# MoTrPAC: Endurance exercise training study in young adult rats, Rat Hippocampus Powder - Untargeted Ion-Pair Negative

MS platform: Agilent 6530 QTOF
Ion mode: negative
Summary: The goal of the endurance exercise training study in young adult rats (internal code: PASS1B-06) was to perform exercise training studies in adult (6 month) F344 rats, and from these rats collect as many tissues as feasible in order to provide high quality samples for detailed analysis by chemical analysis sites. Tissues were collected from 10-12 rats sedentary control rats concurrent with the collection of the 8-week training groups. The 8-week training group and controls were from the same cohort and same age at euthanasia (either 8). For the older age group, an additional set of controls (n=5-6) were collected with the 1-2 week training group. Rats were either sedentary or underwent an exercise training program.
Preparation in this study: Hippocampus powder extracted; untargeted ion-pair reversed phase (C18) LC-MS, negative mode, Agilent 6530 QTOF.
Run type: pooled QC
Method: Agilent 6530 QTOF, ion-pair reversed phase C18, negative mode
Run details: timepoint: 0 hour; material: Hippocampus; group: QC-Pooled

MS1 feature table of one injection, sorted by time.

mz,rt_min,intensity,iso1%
660.050,13.58,1.2e3,-
787.048,13.60,3.3e3,63
797.048,13.60,2.8e3,-
793.046,13.60,2.7e3,-
765.045,13.60,2.5e3,-
769.048,13.60,2.5e3,66
711.037,13.60,2.4e3,-
805.051,13.60,2.4e3,-
831.055,13.60,2.2e3,-
699.027,13.60,2.1e3,-
829.056,13.60,2.1e3,-
800.050,13.60,1.9e3,-
722.045,13.60,1.7e3,-
845.049,13.60,1.6e3,75
714.050,13.60,1.5e3,-
913.067,13.60,1.5e3,-
554.008,13.60,1.5e3,-
630.038,13.60,1.5e3,-
828.047,13.60,1.4e3,-
985.005,13.60,1.3e3,-
939.055,13.60,1.3e3,-
682.034,13.60,1.1e3,-
672.050,13.60,1.1e3,-
505.012,13.60,1.0e3,-
857.057,13.62,2.1e3,-
825.054,13.62,2.1e3,-
843.051,13.62,2.1e3,-
663.031,13.62,1.9e3,-
818.057,13.62,1.8e3,-
907.050,13.62,1.7e3,-
1122.998,13.62,1.7e3,-
688.037,13.62,1.6e3,-
387.026,13.62,1.4e3,-
917.062,13.62,1.4e3,-
609.016,13.62,1.2e3,-
589.016,13.62,1.2e3,-
533.020,13.62,1.1e3,-
656.044,13.62,1.0e3,-
448.173,13.63,3.5e3,-
783.048,13.63,2.7e3,62
761.043,13.63,2.4e3,-
767.049,13.63,2.3e3,-
647.031,13.63,2.3e3,53
689.036,13.63,2.2e3,-
445.198,13.63,2.1e3,-
653.033,13.63,1.9e3,-
679.037,13.63,1.9e3,-
703.035,13.63,1.8e3,-
869.066,13.63,1.7e3,-
875.066,13.63,1.5e3,-
670.041,13.63,1.5e3,-
802.053,13.63,1.5e3,-
894.060,13.63,1.2e3,-
945.073,13.63,1.2e3,-
906.057,13.63,1.1e3,-
900.056,13.63,1.0e3,-
747.040,13.65,2.7e3,-
835.047,13.65,2.3e3,63
717.028,13.65,2.2e3,-
819.053,13.65,2.2e3,-
804.058,13.65,1.8e3,-
671.038,13.65,1.5e3,-
890.084,13.65,1.5e3,-
643.034,13.65,1.5e3,-
629.023,13.65,1.4e3,-
864.075,13.65,1.4e3,-
860.067,13.65,1.4e3,-
931.067,13.65,1.3e3,-
947.070,13.65,1.2e3,-
652.035,13.65,9.7e2,-
751.040,13.67,2.8e3,-
769.042,13.67,2.4e3,66
789.052,13.67,2.4e3,-
762.052,13.67,2.0e3,-
685.029,13.67,1.9e3,-
761.051,13.67,1.9e3,-
853.070,13.67,1.9e3,-
112.986,13.67,1.9e3,-
839.054,13.67,1.8e3,-
667.022,13.67,1.8e3,-
444.163,13.67,1.6e3,-
786.054,13.67,1.6e3,-
810.053,13.67,1.6e3,-
680.025,13.67,1.1e3,-
430.292,13.67,1.1e3,-
601.015,13.67,1.0e3,-
362.159,13.68,3.9e3,21
727.035,13.68,2.7e3,-
359.185,13.68,2.7e3,-
801.061,13.68,1.9e3,-
866.070,13.68,1.7e3,-
848.066,13.68,1.6e3,-
834.055,13.68,1.5e3,-
664.029,13.68,1.4e3,-
896.072,13.68,1.3e3,-
381.166,13.68,1.3e3,-
856.057,13.68,1.3e3,-
815.053,13.70,2.2e3,74
812.046,13.70,1.9e3,-
778.045,13.70,1.8e3,-
798.047,13.70,1.8e3,-
850.057,13.70,1.7e3,-
736.043,13.70,1.7e3,-
699.037,13.70,1.6e3,-
756.038,13.70,1.5e3,-
724.050,13.70,1.5e3,-
615.012,13.70,1.3e3,-
692.043,13.70,1.3e3,-
742.053,13.70,1.3e3,-
597.016,13.70,1.1e3,-
745.037,13.72,2.4e3,-
701.030,13.72,2.2e3,-
879.060,13.72,1.9e3,61
851.065,13.72,1.7e3,-
854.058,13.72,1.7e3,-
708.045,13.72,1.7e3,-
665.025,13.72,1.7e3,-
838.054,13.72,1.7e3,-
790.048,13.72,1.6e3,-
887.065,13.72,1.6e3,74
856.068,13.72,1.5e3,-
762.038,13.72,1.5e3,-
706.049,13.72,1.5e3,-
850.046,13.72,1.4e3,-
710.049,13.72,1.4e3,-
704.041,13.72,1.4e3,-
690.051,13.72,1.1e3,-
596.005,13.72,1.0e3,-
585.024,13.72,1.0e3,-
757.045,13.73,2.6e3,66
809.049,13.73,2.5e3,-
711.027,13.73,2.2e3,-
735.051,13.73,2.0e3,-
738.037,13.73,1.8e3,-
754.046,13.73,1.8e3,-
847.059,13.73,1.7e3,-
716.042,13.73,1.7e3,-
768.057,13.73,1.6e3,-
740.050,13.73,1.6e3,-
794.054,13.73,1.6e3,-
720.046,13.73,1.6e3,-
792.048,13.73,1.5e3,-
864.061,13.73,1.4e3,-
710.037,13.73,1.3e3,-
907.064,13.73,1.3e3,73
874.045,13.73,1.2e3,-
902.077,13.73,1.2e3,-
939.064,13.73,1.2e3,-
890.069,13.73,1.2e3,-
702.048,13.73,1.1e3,-
642.043,13.73,9.9e2,-
757.524,13.75,2.7e3,57
840.041,13.75,1.5e3,-
734.046,13.75,1.4e3,-
858.061,13.75,1.3e3,-
808.063,13.75,1.2e3,-
941.086,13.75,1.0e3,-
838.545,13.77,4.1e3,56
525.344,13.77,2.6e3,-
766.049,13.77,1.9e3,-
812.051,13.77,1.8e3,-
657.038,13.77,1.6e3,-
709.041,13.77,1.6e3,-
661.023,13.77,1.5e3,-
643.025,13.77,1.5e3,58
859.055,13.77,1.5e3,-
878.070,13.77,1.3e3,-
925.647,13.77,1.3e3,-
852.056,13.77,1.2e3,-
892.072,13.77,1.1e3,-
143.991,13.77,1.1e3,-
141.018,13.78,4.0e3,-
826.039,13.78,1.9e3,-
740.040,13.78,1.6e3,-
797.500,13.78,1.6e3,-
796.496,13.78,1.5e3,-
806.048,13.78,1.5e3,-
635.014,13.78,1.2e3,-
579.016,13.78,1.1e3,-
905.069,13.78,1.0e3,-
833.058,13.80,1.8e3,-
824.064,13.80,1.8e3,-
750.051,13.80,1.6e3,-
844.057,13.80,1.6e3,-
863.070,13.80,1.6e3,-
875.056,13.80,1.4e3,-
804.527,13.80,1.3e3,-
898.064,13.80,1.2e3,-
872.074,13.80,1.2e3,-
115.921,13.80,1.2e3,-
567.390,13.80,1.1e3,-
805.044,13.82,1.8e3,-
742.043,13.82,1.7e3,-
830.061,13.82,1.6e3,-
764.043,13.82,1.6e3,-
814.062,13.82,1.6e3,-
782.480,13.82,1.5e3,-
806.060,13.82,1.5e3,-
820.059,13.82,1.5e3,-
924.070,13.82,1.1e3,-
712.048,13.82,9.8e2,-
496.311,13.83,2.0e3,-
770.058,13.83,1.7e3,-
842.049,13.83,1.5e3,-
848.049,13.83,1.5e3,-
837.044,13.83,1.3e3,-
870.064,13.83,1.3e3,-
884.067,13.83,1.2e3,-
881.051,13.83,1.1e3,-
556.991,13.83,1.1e3,-
774.048,13.85,1.6e3,-
749.051,13.85,1.5e3,-
796.039,13.85,1.4e3,-
287.122,13.85,1.3e3,-
758.034,13.85,1.2e3,-
653.017,13.85,1.1e3,-
868.065,13.87,2.6e3,-
782.050,13.87,1.9e3,-
831.053,13.87,1.4e3,-
637.012,13.87,1.4e3,-
712.034,13.87,1.3e3,-
722.047,13.87,1.2e3,-
899.073,13.87,1.2e3,-
878.081,13.87,1.1e3,-
607.009,13.87,1.0e3,-
496.307,13.88,2.1e3,-
838.052,13.88,1.6e3,-
876.069,13.88,1.6e3,-
697.025,13.88,1.5e3,-
862.073,13.88,1.3e3,-
692.043,13.88,1.2e3,-
514.360,13.88,1.2e3,-
718.022,13.88,1.2e3,-
789.041,13.90,1.7e3,-
763.030,13.90,1.7e3,-
711.022,13.90,1.7e3,-
705.018,13.90,1.5e3,-
753.044,13.90,1.4e3,-
920.068,13.90,1.2e3,-
486.876,13.92,2.4e3,-
835.048,13.92,1.3e3,-
631.017,13.92,1.2e3,-
801.048,13.92,1.2e3,-
710.041,13.92,1.2e3,-
864.066,13.92,1.1e3,-
641.012,13.92,1.0e3,-
1139.064,13.92,1.0e3,-
1055.045,13.92,1.0e3,-
367.213,13.93,3.6e3,-
703.019,13.93,1.3e3,-
705.031,13.93,1.2e3,-
866.068,13.93,1.2e3,-
814.044,13.93,1.2e3,-
143.992,13.93,1.1e3,-
861.067,13.93,9.7e2,-
719.026,13.95,1.8e3,-
677.029,13.95,1.4e3,-
1173.057,13.95,1.3e3,-
848.065,13.95,1.2e3,-
987.043,13.95,1.0e3,-
929.043,13.95,1.0e3,-
411.250,13.97,3.6e3,-
468.254,13.97,2.1e3,-
472.257,13.97,1.8e3,-
779.041,13.97,1.6e3,-
1105.041,13.97,1.3e3,-
910.052,13.97,1.2e3,-
808.048,13.97,1.2e3,-
490.240,13.97,1.1e3,-
1172.075,13.97,1.1e3,-
795.038,13.97,1.1e3,-
728.045,13.97,9.9e2,-
911.764,13.98,4.0e3,-
571.854,13.98,3.3e3,-
784.063,13.98,1.5e3,-
387.026,13.98,1.3e3,-
872.047,13.98,1.2e3,-
896.065,13.98,1.1e3,-
1111.055,13.98,1.1e3,101
946.069,13.98,1.1e3,-
1000.088,13.98,1.0e3,-
992.058,13.98,1.0e3,-
1166.696,14.00,3.6e3,-
997.056,14.00,1.2e3,-
730.063,14.00,1.1e3,-
918.067,14.00,1.0e3,-
892.051,14.00,1.0e3,-
979.048,14.00,9.7e2,-
1137.063,14.02,1.4e3,-
869.068,14.02,1.4e3,-
1043.049,14.02,1.3e3,-
878.046,14.02,1.1e3,-
472.003,14.03,1.8e3,-
1025.055,14.03,1.4e3,-
957.036,14.03,1.4e3,-
401.337,14.03,1.3e3,-
1007.044,14.03,1.1e3,-
1062.035,14.03,1.1e3,-
965.033,14.03,1.0e3,-
1079.043,14.05,1.5e3,-
1081.055,14.05,1.3e3,-
923.044,14.05,1.3e3,-
904.065,14.05,1.2e3,-
1154.071,14.05,1.1e3,-
1046.071,14.05,1.1e3,-
995.046,14.05,1.1e3,-
798.043,14.05,1.1e3,-
391.290,14.06,2.0e3,-
1176.060,14.06,1.2e3,-
969.039,14.06,1.1e3,-
833.026,14.06,1.1e3,-
1159.053,14.10,1.9e3,-
1099.058,14.10,1.8e3,-
1055.048,14.10,1.5e3,-
1051.045,14.10,1.4e3,-
1049.061,14.10,1.3e3,-
1087.041,14.11,2.2e3,-
1123.021,14.11,2.2e3,-
1167.061,14.11,2.0e3,-
1161.058,14.11,1.9e3,-
1105.050,14.11,1.9e3,-
1193.062,14.11,1.9e3,-
1181.059,14.11,1.9e3,-
1071.045,14.11,1.8e3,-
1065.045,14.11,1.5e3,92
1126.068,14.11,1.5e3,-
1152.059,14.11,1.4e3,-
1172.058,14.11,1.2e3,-
926.042,14.11,1.2e3,-
1025.042,14.11,1.1e3,-
919.035,14.11,1.1e3,-
931.036,14.11,1.0e3,-
917.039,14.11,9.9e2,-
1081.719,14.13,4.1e3,-
656.831,14.13,3.6e3,-
1038.036,14.13,2.3e3,-
1185.060,14.13,2.0e3,-
1121.051,14.13,1.9e3,-
1093.051,14.13,1.8e3,-
1147.054,14.13,1.8e3,-
1118.064,14.13,1.7e3,-
1174.066,14.13,1.7e3,-
1133.054,14.13,1.6e3,-
1109.056,14.13,1.5e3,-
982.028,14.13,1.5e3,-
1140.064,14.13,1.2e3,-
962.067,14.13,1.1e3,-
1177.055,14.15,2.2e3,61
1125.048,14.15,2.2e3,-
327.197,14.15,2.0e3,-
1187.053,14.15,2.0e3,-
1127.056,14.15,1.8e3,-
1153.054,14.15,1.8e3,-
1103.049,14.15,1.7e3,-
1059.050,14.15,1.7e3,-
1089.040,14.15,1.7e3,-
1137.050,14.15,1.6e3,97
1155.057,14.15,1.6e3,75
1116.053,14.15,1.6e3,-
1097.052,14.15,1.6e3,-
1113.051,14.15,1.5e3,-
1101.054,14.15,1.5e3,-
1018.057,14.15,1.5e3,-
1011.031,14.15,1.4e3,-
1035.044,14.15,1.3e3,92
991.038,14.15,1.3e3,-
1047.043,14.15,1.3e3,-
1078.056,14.15,1.3e3,-
1104.073,14.15,1.2e3,-
912.041,14.15,1.1e3,-
407.264,14.15,1.1e3,-
1081.033,14.16,1.8e3,-
1129.049,14.16,1.7e3,-
1119.048,14.16,1.6e3,-
1146.070,14.16,1.3e3,-
989.018,14.16,1.2e3,-
897.006,14.16,1.0e3,-
401.899,14.18,3.0e3,-
1149.058,14.18,2.4e3,-
1135.051,14.18,2.1e3,-
1151.058,14.18,2.0e3,-
1071.015,14.18,1.7e3,-
1131.056,14.18,1.7e3,-
1191.059,14.18,1.6e3,95
1053.048,14.18,1.5e3,-
1019.036,14.18,1.5e3,-
1122.066,14.18,1.4e3,-
1030.058,14.18,1.4e3,-
946.051,14.18,1.3e3,-
586.326,14.18,1.2e3,-
941.033,14.18,1.1e3,-
1099.023,14.20,2.1e3,-
1139.025,14.20,1.9e3,-
1169.024,14.20,1.9e3,-
1156.032,14.20,1.7e3,-
1073.011,14.20,1.6e3,-
1007.018,14.20,1.4e3,-
1031.018,14.20,1.3e3,-
987.015,14.20,1.1e3,-
467.287,14.21,3.0e3,-
